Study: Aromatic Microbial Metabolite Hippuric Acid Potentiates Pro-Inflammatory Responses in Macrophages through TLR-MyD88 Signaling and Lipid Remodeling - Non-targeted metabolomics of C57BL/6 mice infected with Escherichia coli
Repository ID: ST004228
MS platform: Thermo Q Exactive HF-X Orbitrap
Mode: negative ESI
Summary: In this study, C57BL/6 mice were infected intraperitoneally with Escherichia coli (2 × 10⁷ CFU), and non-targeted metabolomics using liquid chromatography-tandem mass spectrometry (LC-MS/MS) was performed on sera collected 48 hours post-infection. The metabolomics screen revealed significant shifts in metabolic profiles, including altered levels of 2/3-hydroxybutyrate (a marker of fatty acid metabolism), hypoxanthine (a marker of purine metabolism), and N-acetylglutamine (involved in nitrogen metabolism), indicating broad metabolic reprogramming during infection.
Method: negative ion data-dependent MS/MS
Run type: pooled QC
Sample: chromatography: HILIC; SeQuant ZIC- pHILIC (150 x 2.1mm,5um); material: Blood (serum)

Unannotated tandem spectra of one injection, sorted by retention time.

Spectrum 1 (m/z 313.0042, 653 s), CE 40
(313.007, 540) (276.875, 992)
(251.006, 367) (240.870, 451)
(232.995, 523) (188.987, 407)
(173.026, 583) (155.016, 635)
(129.020, 498) (78.959, 999)

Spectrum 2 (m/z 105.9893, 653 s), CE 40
(105.989, 81) (90.919, 40)
(78.959, 144) (59.996, 999)

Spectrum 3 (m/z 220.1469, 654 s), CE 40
(220.147, 999) (205.145, 14)
(205.123, 285) (204.150, 7)
(177.129, 15) (148.053, 65)
(78.959, 14) (55.044, 8)
(55.039, 12) (55.036, 10)

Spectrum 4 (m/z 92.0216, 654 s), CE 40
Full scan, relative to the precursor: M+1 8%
(92.022, 96) (75.994, 214)
(75.990, 999) (74.991, 263)
(60.967, 100)

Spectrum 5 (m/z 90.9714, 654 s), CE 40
(74.991, 999) (59.967, 61)

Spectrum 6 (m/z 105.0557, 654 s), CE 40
(84.518, 656) (76.580, 608)
(69.833, 614) (68.329, 598)
(59.014, 999)

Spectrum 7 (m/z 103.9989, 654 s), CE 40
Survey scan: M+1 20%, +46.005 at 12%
(71.649, 906) (71.335, 999)
(58.619, 885) (50.780, 824)

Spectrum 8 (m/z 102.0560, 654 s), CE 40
(102.057, 748) (85.469, 555)
(73.030, 999)

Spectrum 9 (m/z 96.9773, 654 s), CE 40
(78.959, 999)

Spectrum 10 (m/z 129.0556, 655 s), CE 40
(124.811, 876) (78.781, 859)
(78.110, 939) (71.017, 999)

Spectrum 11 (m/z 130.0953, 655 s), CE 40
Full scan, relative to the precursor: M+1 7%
(106.144, 833) (95.726, 799)
(87.040, 890) (66.882, 999)

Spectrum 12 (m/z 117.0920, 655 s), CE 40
(99.926, 999)

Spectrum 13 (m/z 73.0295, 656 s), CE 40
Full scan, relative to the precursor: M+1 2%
(73.029, 999) (71.079, 9)

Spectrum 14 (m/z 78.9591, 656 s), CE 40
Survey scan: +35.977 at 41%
(78.959, 999) (78.919, 18)

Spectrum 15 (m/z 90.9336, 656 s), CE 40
(90.934, 103) (74.991, 999)
(59.967, 61)

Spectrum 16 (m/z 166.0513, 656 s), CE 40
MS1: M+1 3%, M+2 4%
(166.054, 999) (150.009, 36)
(136.053, 34) (80.965, 31)
(79.957, 603) (68.996, 15)

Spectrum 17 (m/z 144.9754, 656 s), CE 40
(106.742, 999)

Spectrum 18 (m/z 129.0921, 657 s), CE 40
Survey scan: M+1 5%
(129.092, 999) (79.526, 114)
(56.200, 99)

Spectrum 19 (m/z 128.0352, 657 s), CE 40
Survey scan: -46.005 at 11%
(128.036, 999) (104.441, 362)
(102.593, 361)

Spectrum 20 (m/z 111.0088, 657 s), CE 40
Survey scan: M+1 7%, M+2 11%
(111.008, 824) (87.087, 476)
(67.019, 784) (65.999, 999)
(65.973, 454)

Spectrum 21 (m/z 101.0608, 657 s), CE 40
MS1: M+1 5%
(74.123, 400) (73.029, 999)
(69.267, 421) (61.478, 428)
(56.681, 397)

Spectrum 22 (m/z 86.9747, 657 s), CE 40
(78.959, 999) (70.803, 38)

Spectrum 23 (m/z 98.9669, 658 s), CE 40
(80.963, 598) (79.325, 547)
(57.034, 999)

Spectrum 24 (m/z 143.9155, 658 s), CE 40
(119.621, 188) (117.867, 194)
(112.767, 184) (99.926, 999)
(75.589, 186) (68.129, 193)

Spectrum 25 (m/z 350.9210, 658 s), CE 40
(332.850, 50) (175.025, 68)
(174.957, 716) (158.918, 31)
(156.946, 610) (116.929, 999)
(115.004, 75) (78.959, 186)

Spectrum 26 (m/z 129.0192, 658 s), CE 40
(104.037, 999)

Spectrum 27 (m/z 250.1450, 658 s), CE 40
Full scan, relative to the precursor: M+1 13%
(250.145, 999) (234.114, 37)
(231.874, 52) (218.119, 50)
(179.058, 35) (178.051, 83)
(127.880, 24) (78.959, 67)

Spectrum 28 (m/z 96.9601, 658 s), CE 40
(96.960, 101) (78.959, 999)

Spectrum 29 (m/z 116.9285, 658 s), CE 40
(100.926, 999) (72.337, 49)
(63.287, 39) (52.584, 34)

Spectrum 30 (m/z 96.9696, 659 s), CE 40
(96.969, 156) (78.959, 999)

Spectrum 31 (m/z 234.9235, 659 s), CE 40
(234.924, 999) (220.147, 516)
(216.910, 235) (205.123, 39)
(190.848, 37) (178.100, 19)
(156.936, 85) (90.933, 28)
(78.959, 74)

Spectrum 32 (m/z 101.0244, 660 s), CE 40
(68.884, 999)

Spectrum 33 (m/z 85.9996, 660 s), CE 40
(86.000, 999) (80.219, 74)
(76.512, 69) (63.555, 67)

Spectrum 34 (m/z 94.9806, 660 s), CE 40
(77.970, 999) (73.114, 33)
(64.397, 31)

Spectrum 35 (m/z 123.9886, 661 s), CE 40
(121.790, 597) (94.030, 999)
(85.666, 612) (52.586, 537)

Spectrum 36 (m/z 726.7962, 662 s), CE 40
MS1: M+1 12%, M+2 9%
(639.213, 43) (588.652, 35)
(550.831, 176) (509.554, 32)
(374.867, 999) (356.856, 502)
(338.865, 38) (324.347, 37)
(304.252, 79) (278.870, 168)
(276.890, 73) (156.947, 71)
(78.959, 69)

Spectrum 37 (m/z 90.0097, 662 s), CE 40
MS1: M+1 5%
(90.010, 999) (89.926, 132)

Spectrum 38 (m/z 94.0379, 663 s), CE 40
(94.038, 999) (76.970, 115)
(75.990, 30) (66.035, 76)

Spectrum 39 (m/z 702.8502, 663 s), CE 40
(545.537, 96) (350.921, 525)
(304.251, 154) (227.923, 147)
(174.957, 999) (167.880, 81)
(156.946, 537) (131.046, 83)
(89.860, 71) (83.918, 75)
(73.913, 88) (62.088, 78)

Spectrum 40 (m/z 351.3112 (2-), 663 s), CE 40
(342.307, 20) (175.025, 22)
(174.957, 999) (156.946, 640)
(78.959, 125)

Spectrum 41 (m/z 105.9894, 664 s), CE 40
(105.989, 126) (78.959, 169)
(59.996, 999)

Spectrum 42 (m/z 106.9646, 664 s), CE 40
(89.926, 999) (78.959, 869)
(76.980, 284) (52.054, 51)

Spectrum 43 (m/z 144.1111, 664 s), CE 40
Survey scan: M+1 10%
(144.111, 827) (141.989, 971)
(120.047, 831) (89.026, 999)

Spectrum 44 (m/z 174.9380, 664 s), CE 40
(156.946, 999) (78.959, 422)

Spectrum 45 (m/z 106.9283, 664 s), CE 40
(90.934, 72) (89.926, 999)
(78.959, 823) (76.980, 322)
(63.894, 58) (50.981, 54)

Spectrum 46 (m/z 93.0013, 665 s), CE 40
(93.001, 273) (76.988, 434)
(74.991, 731) (73.012, 377)
(65.039, 999)

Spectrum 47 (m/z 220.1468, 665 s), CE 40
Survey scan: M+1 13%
(220.148, 999) (205.123, 301)
(148.053, 78) (55.044, 10)

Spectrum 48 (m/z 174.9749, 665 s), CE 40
(156.946, 999) (78.959, 441)

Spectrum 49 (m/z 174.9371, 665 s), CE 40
(156.946, 999) (78.959, 426)

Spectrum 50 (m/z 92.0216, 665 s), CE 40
(92.021, 105) (75.994, 180)
(75.990, 999) (74.991, 304)
(72.896, 72)

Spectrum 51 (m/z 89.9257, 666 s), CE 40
(89.926, 999) (54.052, 21)

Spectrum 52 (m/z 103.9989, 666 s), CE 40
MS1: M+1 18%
(55.799, 999) (53.035, 993)
(50.246, 858)

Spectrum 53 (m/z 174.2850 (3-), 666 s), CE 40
(156.946, 999) (78.959, 247)

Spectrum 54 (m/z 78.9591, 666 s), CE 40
(78.959, 999)

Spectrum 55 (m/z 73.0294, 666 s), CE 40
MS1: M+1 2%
(73.029, 999) (62.643, 11)

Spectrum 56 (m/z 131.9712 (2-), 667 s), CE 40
(209.010, 322) (152.172, 396)
(146.594, 338) (119.459, 339)
(107.579, 318) (94.985, 318)
(90.933, 761) (89.926, 999)
(85.135, 306) (68.818, 303)
(61.775, 310) (61.771, 326)
(59.790, 304) (52.500, 300)

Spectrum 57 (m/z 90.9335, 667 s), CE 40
(90.934, 137) (74.991, 999)
(59.967, 67)

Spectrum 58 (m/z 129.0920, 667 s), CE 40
(129.092, 908) (85.029, 999)
(54.249, 315) (52.779, 359)

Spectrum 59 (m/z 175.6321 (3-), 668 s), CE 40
(157.950, 999) (156.946, 63)
(131.962, 42) (91.932, 38)
(79.963, 25) (78.959, 223)

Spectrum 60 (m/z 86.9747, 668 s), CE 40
(78.959, 999)
